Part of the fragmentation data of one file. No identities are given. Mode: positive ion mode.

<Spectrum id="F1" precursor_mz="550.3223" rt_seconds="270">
<mz_array>550.3224</mz_array>
<intensity_array>1000</intensity_array>
</Spectrum>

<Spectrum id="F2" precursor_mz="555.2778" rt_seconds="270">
<mz_array>555.2779</mz_array>
<intensity_array>1000</intensity_array>
</Spectrum>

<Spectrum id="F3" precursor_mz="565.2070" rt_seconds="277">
<mz_array>565.2070</mz_array>
<intensity_array>1000</intensity_array>
</Spectrum>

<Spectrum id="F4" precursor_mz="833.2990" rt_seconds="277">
<mz_array>833.2990</mz_array>
<intensity_array>1000</intensity_array>
</Spectrum>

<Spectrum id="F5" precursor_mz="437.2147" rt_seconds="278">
<mz_array>437.2147</mz_array>
<intensity_array>1000</intensity_array>
</Spectrum>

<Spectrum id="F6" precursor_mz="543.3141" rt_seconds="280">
<mz_array>543.3142</mz_array>
<intensity_array>1000</intensity_array>
</Spectrum>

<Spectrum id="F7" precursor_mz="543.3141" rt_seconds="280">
<mz_array>63.9185 129.9223 141.8531 222.8880 363.2491 381.2616 428.8432 543.3138</mz_array>
<intensity_array>75 78 73 90 106 774 87 1000</intensity_array>
</Spectrum>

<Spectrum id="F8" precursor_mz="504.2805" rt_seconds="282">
<mz_array>504.2806</mz_array>
<intensity_array>1000</intensity_array>
</Spectrum>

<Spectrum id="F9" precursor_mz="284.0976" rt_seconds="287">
<mz_array>284.0976</mz_array>
<intensity_array>1000</intensity_array>
</Spectrum>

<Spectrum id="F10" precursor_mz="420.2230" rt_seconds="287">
<mz_array>420.2231</mz_array>
<intensity_array>1000</intensity_array>
</Spectrum>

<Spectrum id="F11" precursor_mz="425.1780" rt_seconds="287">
<mz_array>425.1779</mz_array>
<intensity_array>1000</intensity_array>
</Spectrum>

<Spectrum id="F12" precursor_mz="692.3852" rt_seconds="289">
<mz_array>692.3854</mz_array>
<intensity_array>1000</intensity_array>
</Spectrum>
